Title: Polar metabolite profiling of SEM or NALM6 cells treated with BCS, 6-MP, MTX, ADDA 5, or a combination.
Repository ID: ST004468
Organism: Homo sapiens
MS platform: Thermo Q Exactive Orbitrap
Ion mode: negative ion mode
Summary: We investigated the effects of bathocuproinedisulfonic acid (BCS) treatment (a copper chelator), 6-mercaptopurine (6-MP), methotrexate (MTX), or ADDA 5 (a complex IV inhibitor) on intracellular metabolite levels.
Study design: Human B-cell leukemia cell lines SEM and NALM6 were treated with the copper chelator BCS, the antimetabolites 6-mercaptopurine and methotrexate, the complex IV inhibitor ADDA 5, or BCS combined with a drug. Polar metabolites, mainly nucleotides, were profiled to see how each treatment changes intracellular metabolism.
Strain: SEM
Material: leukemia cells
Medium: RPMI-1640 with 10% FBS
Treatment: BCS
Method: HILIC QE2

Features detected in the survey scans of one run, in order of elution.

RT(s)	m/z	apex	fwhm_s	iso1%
683	405.042	1.4e5	8	-
683	321.027	1.3e5	12	-
683	197.019	1.3e5	13	-
684	111.010	1.4e6	88	-
684	261.949	9.3e5	15	9
684	335.074	5.1e5	13	17
684	71.014	3.4e5	13	-
684	267.036	1.5e5	13	-
684	373.062	1.4e5	8	-
684	177.005	1.3e5	13	-
684	438.995	1.2e5	22	-
686	201.053	9.3e5	13	8
686	459.001	3.2e5	26	-
686	372.004	2.9e5	14	15
686	391.033	2.2e5	17	-
686	245.041	1.5e5	14	-
687	351.038	1.4e6	42	-
687	421.043	1.1e6	27	-
687	364.992	2.6e5	3	-
687	96.970	1.0e6	6	-
687	96.960	7.2e5	26	-
687	350.042	4.1e5	40	-
687	350.054	2.0e5	23	-
687	580.027	1.8e5	11	-
687	557.081	1.3e5	9	-
687	339.057	1.3e5	34	-
687	275.041	1.3e5	23	-
689	341.073	9.6e5	12	12
689	99.009	5.3e5	6	-
689	395.028	2.1e5	12	-
690	135.026	6.4e5	10	-
690	214.017	1.9e5	39	-
690	351.057	1.6e5	16	-
690	357.047	1.4e5	12	-
691	403.032	5.3e5	20	-
692	303.084	9.5e5	12	11
692	87.009	9.5e5	9	-
692	285.073	6.0e5	10	-
692	154.976	3.6e5	12	-
692	360.058	1.9e5	19	-
692	362.997	1.8e5	12	-
693	404.028	1.9e6	23	14
693	206.031	1.0e6	16	-
693	237.026	4.2e5	24	-
693	78.959	2.5e5	40	-
693	144.032	1.9e5	39	-
693	245.031	1.6e5	7	-
694	451.073	3.0e5	18	21
695	334.011	1.2e6	12	-
695	134.047	7.2e5	13	-
695	188.021	7.2e5	39	-
695	184.987	4.2e5	15	-
695	332.044	1.7e5	16	-
695	403.045	1.5e5	19	-
696	96.960	7.9e5	7	-
696	263.022	5.4e5	12	-
696	402.012	2.8e5	16	13
696	146.019	2.4e5	39	-
696	368.977	2.1e5	12	9
696	383.017	1.6e5	31	-
696	219.032	1.3e5	12	-
696	333.027	1.2e5	9	-
697	334.023	4.4e5	10	-
698	488.051	4.2e5	22	26
698	365.018	2.4e5	12	-
698	246.991	2.3e5	8	-
698	316.012	2.2e5	9	-
698	262.025	1.5e5	12	-
699	149.010	8.1e5	12	-
699	235.046	3.0e5	16	-
699	643.119	1.9e5	10	22
699	297.047	1.3e5	24	-
700	261.966	1.6e5	16	-
701	517.997	2.8e5	24	-
701	254.980	2.7e5	19	-
701	293.050	2.6e5	21	4
701	421.055	2.3e5	18	-
701	333.047	1.5e5	19	-
702	88.988	8.4e5	9	-
702	135.026	4.2e5	13	-
702	359.074	4.1e5	18	13
702	265.057	1.9e5	13	-
704	134.990	2.4e5	7	-
704	450.090	2.0e5	16	18
705	337.022	4.0e5	9	12
705	424.042	2.0e6	10	-
705	405.048	1.9e5	16	-
705	259.022	1.5e5	10	-
705	379.966	1.2e5	20	-
706	440.998	4.0e5	9	-
707	406.044	8.3e5	16	14
707	439.035	4.0e5	9	18
707	285.025	3.1e5	14	-
707	168.982	3.1e5	12	-
707	179.021	2.1e5	13	-
707	343.031	1.7e5	17	-
707	170.011	1.6e5	94	-
707	323.061	1.4e5	16	-
708	353.054	2.0e5	10	7
708	100.988	1.9e6	7	-
708	424.055	1.4e6	18	-
708	409.099	9.5e5	20	17
708	267.036	8.7e5	13	10
708	578.961	8.1e5	22	29
708	313.004	7.5e5	31	-
708	409.044	6.2e5	36	12
708	423.058	3.9e5	12	-
708	365.036	3.7e5	15	14
708	367.051	2.9e5	13	-
708	193.036	2.0e5	18	-
708	312.008	1.9e5	31	-
708	485.060	1.7e5	9	12
710	87.009	2.0e6	19	-
710	362.085	1.0e6	15	15
710	99.009	4.7e5	6	-
710	348.058	3.6e5	16	-
710	328.980	2.3e5	23	-
710	381.079	2.1e5	18	-
710	397.062	1.9e5	22	-
710	546.987	1.8e5	22	-
711	443.014	9.2e5	15	15
711	96.960	1.3e6	12	-
711	441.050	9.2e5	12	15
711	363.069	4.2e5	27	-
711	383.064	3.0e5	7	15
711	381.049	2.4e5	18	22
711	417.053	2.3e5	9	-
711	134.049	2.0e5	36	-
711	572.123	1.8e5	8	20
711	737.998	1.6e5	15	-
713	279.036	3.1e5	12	-
713	284.990	1.9e5	23	-
713	318.095	1.5e5	10	-
713	460.052	1.3e5	12	-
714	304.996	1.4e6	10	10
714	242.031	6.5e5	13	8
714	245.011	5.2e5	12	-
714	304.000	3.9e5	10	-
714	611.148	2.4e5	14	38
714	651.077	1.6e5	9	42
714	185.988	1.5e5	60	-
714	345.058	1.5e5	24	-
714	283.067	1.2e5	13	-
715	308.015	7.7e5	10	28
715	90.992	4.7e5	16	-
715	617.155	2.7e5	10	-
715	539.002	1.8e5	13	12
715	141.032	1.4e5	13	-
717	336.058	8.3e5	16	14
717	340.982	4.2e5	13	6
717	277.018	1.8e5	18	-
717	322.972	1.3e6	12	12
717	263.022	1.1e6	10	11
717	128.969	8.6e5	13	-
717	201.053	7.0e5	18	-
717	305.063	5.8e5	12	20
717	233.012	4.4e5	12	-
717	99.009	4.4e5	49	-
717	235.027	4.3e5	16	-
717	278.015	3.9e5	16	-
717	221.939	3.4e5	10	-
717	200.954	2.6e5	12	-
717	365.055	2.6e5	19	-
717	161.028	2.3e5	12	-
717	304.012	2.0e5	12	-
717	191.038	2.0e5	16	-
717	410.991	1.9e5	10	13
717	441.035	1.6e5	16	27
717	244.015	1.4e5	10	-
717	222.944	1.4e5	12	-
717	319.984	1.3e5	10	-
718	418.960	4.6e5	11	18
718	292.068	5.6e5	18	17
718	132.996	4.3e5	13	-
718	588.076	3.9e5	12	24
718	226.933	3.2e5	9	-
718	299.916	2.8e5	9	33
718	149.956	2.7e5	10	-
718	154.949	2.6e5	12	-
718	262.025	2.4e5	12	-
718	215.057	2.1e5	16	-
718	270.992	2.1e5	24	-
718	273.006	2.1e5	12	-
718	289.001	1.9e5	12	-
718	173.027	1.5e5	18	-
718	617.956	1.4e5	16	-
718	338.967	1.4e5	16	-
718	376.895	1.3e5	9	-
718	132.000	1.3e5	10	-
720	133.016	1.3e6	45	5
720	290.948	4.7e5	12	22
720	296.026	3.6e5	16	-
720	103.004	3.2e5	52	-
720	202.942	2.9e5	12	-
720	309.047	2.5e5	16	-
720	204.981	2.4e5	10	-
720	300.914	2.3e5	9	-
720	321.008	2.2e5	16	18
720	219.063	1.7e5	10	-
720	155.036	1.6e5	21	-
721	364.053	1.7e6	15	-
721	273.062	1.5e5	13	-
721	324.058	1.4e5	16	-
721	150.953	1.4e5	12	-
723	452.083	2.1e5	11	-
723	110.971	3.0e5	18	-
723	89.010	2.1e5	9	-
723	418.030	1.7e5	22	-
723	481.084	1.2e5	14	-
723	232.047	1.2e5	15	-
724	88.991	2.6e5	7	-
724	210.973	2.3e5	15	-
724	200.966	2.0e5	16	-
724	276.073	1.5e5	15	-
726	288.950	1.8e5	13	-
726	261.073	1.6e5	13	-
726	203.021	1.4e5	18	-
729	594.927	2.0e5	11	27
730	320.063	2.5e5	25	15
730	169.015	1.8e5	80	-
732	483.965	4.8e5	15	41
733	304.982	2.5e5	17	-
733	235.010	8.9e5	13	9
733	123.010	6.8e5	6	-
733	118.943	3.2e5	35	-
733	231.015	2.9e5	15	-
733	392.904	2.7e5	17	-
733	98.956	2.1e5	26	-
733	111.021	1.8e5	20	-
733	492.932	1.8e5	17	-
733	391.033	1.5e5	36	-
733	433.030	1.3e5	24	-
733	197.997	1.2e5	13	-
735	442.018	5.9e5	16	-
735	402.996	4.7e5	18	-
735	302.967	1.6e5	12	-
735	504.930	1.5e6	15	22
735	251.962	6.5e5	15	24
735	186.005	5.1e5	18	-
735	142.016	3.4e5	20	-
735	78.959	2.1e5	6	-
736	124.018	1.6e6	8	-
736	194.928	7.0e5	14	-
736	216.910	4.4e5	24	-
736	362.085	3.8e5	14	-
738	124.000	1.0e6	39	-
738	174.042	2.2e5	15	-
738	316.032	1.8e5	15	18
738	177.005	1.3e5	27	-
739	440.050	2.7e5	12	-
739	415.956	1.9e5	17	5
739	463.004	1.2e5	14	-
739	216.016	1.6e6	17	8
739	123.010	1.2e6	12	7
739	125.026	8.3e5	15	-
739	318.047	2.1e5	18	19
741	290.968	3.9e5	15	-
741	365.037	3.3e5	18	-
741	305.063	2.7e5	12	14
742	438.034	1.9e5	11	-
744	191.021	2.0e6	26	7
744	244.047	4.8e5	13	10
745	407.028	1.4e5	15	-
747	338.989	1.3e6	21	8
747	205.161	1.3e5	94	-
748	604.071	3.5e5	14	20
750	100.988	1.7e5	9	-
750	164.029	1.5e5	14	-
751	310.989	2.3e5	16	-
751	251.470	4.5e5	14	-
751	115.078	2.4e5	140	-
751	277.057	1.5e5	24	-
753	481.978	1.5e6	15	9
753	91.022	3.9e5	420	-
753	453.089	2.1e5	38	27
753	395.084	1.3e5	44	-
753	87.045	1.3e5	60	-
754	122.993	7.5e5	9	-
754	503.946	3.3e5	15	-
754	201.041	2.4e5	20	-
754	100.988	1.6e5	6	-
754	477.101	1.6e5	12	23
756	382.063	5.6e5	15	-
756	449.058	2.9e5	14	-
756	219.015	2.0e5	14	-
756	369.000	2.0e5	15	-
756	402.012	1.9e5	16	-
757	333.047	1.7e5	33	-
757	247.010	4.4e5	15	17
757	421.063	4.1e5	18	21
757	363.038	3.3e5	21	-
757	198.060	3.1e5	9	-
757	344.977	2.7e5	10	-
757	359.026	2.4e5	13	-
757	154.048	1.2e5	9	-
759	108.005	1.4e6	7	-
759	335.062	1.1e6	78	14
759	153.991	2.8e5	10	-
759	125.996	2.6e5	7	-
759	360.058	2.4e5	12	20
759	286.919	1.2e5	48	-
760	135.031	1.3e6	19	-
760	128.037	7.9e5	39	-
760	140.037	3.2e5	13	-
760	274.057	3.1e5	15	-
760	380.053	2.8e5	15	-
760	130.034	2.3e5	12	-
760	78.959	1.5e5	18	-
762	381.049	1.2e6	13	11
762	402.046	1.1e6	12	12
762	197.975	5.0e5	6	-
762	287.052	3.3e5	10	20
762	261.073	1.8e5	11	-
763	337.042	4.6e5	30	14
763	424.028	1.5e5	13	-
763	87.009	7.0e5	22	-
763	96.970	5.6e5	102	-
763	243.063	4.0e5	10	-
763	166.016	3.2e5	15	-
763	146.047	2.2e5	18	-
763	154.986	1.9e5	18	-
763	229.977	1.7e5	21	-
763	291.036	1.6e5	21	7
765	108.005	2.0e6	6	9
765	124.995	7.5e5	18	-
765	138.987	7.0e5	18	-
765	168.985	6.5e5	18	-
765	326.061	6.0e5	10	17
765	108.000	5.6e5	19	-
765	125.008	2.9e5	19	-
765	167.990	2.7e5	15	-
765	184.026	2.6e5	15	-
765	171.140	2.1e5	90	-
765	351.057	1.9e5	15	-
765	98.490	1.8e5	6	-
765	164.019	1.6e5	9	-
765	335.026	1.6e5	19	34
766	458.903	2.7e5	27	-
766	198.987	1.3e6	18	-
766	135.988	9.3e5	18	-
766	136.995	7.7e5	15	-
766	390.068	4.0e5	15	-
766	139.995	2.6e5	19	-
766	462.061	2.6e5	16	-
766	219.052	1.8e5	25	-
766	352.053	1.7e5	24	-
766	460.901	1.6e5	25	30
766	317.936	1.6e5	17	-
766	94.996	1.4e5	13	-
768	151.995	2.0e6	18	-
768	154.998	5.9e5	18	-
768	107.992	5.7e5	19	-
768	219.969	4.6e5	21	-
768	339.057	4.4e5	15	15
768	108.993	4.2e5	19	-
768	418.963	3.2e5	12	21
768	154.995	2.6e5	15	-
768	330.047	2.2e5	14	-
768	213.079	1.7e5	96	-
768	96.004	1.7e5	18	-
768	93.035	1.6e5	449	-
768	483.036	1.5e5	15	-
768	289.020	1.3e5	15	-
769	319.031	7.3e5	16	-
769	372.058	1.8e5	12	-
769	364.991	1.8e5	30	-
769	197.979	1.8e6	16	-
769	197.916	7.0e5	4	-
769	153.992	6.6e5	9	-
769	226.019	4.5e5	30	16
769	267.072	3.2e5	10	4
769	287.041	2.8e5	18	-
769	259.046	2.6e5	17	-
769	388.945	2.1e5	30	-
769	153.988	1.4e5	6	-
769	126.987	1.3e5	18	-
771	461.058	1.3e6	15	-
771	169.993	1.2e6	38	-
771	123.996	2.0e5	16	-
771	233.031	1.9e5	12	-
771	422.088	1.8e5	11	10
771	212.003	1.5e5	23	-
771	307.031	1.4e5	15	-
771	177.041	1.4e5	32	-
771	96.009	1.4e5	69	-
772	153.992	4.9e5	11	-
772	236.998	2.3e5	29	-
772	156.014	1.8e5	458	-
772	95.980	1.7e5	509	-
774	251.041	2.5e5	17	-
774	378.049	1.4e5	18	-
775	349.042	2.9e5	14	-
775	337.959	1.7e5	8	-
777	331.031	1.4e5	17	32
777	117.021	3.2e5	8	-
778	260.041	1.5e5	12	17
780	304.031	1.9e5	14	-
780	516.966	1.6e5	24	-
781	509.078	1.4e5	24	34
783	80.965	7.3e5	442	-
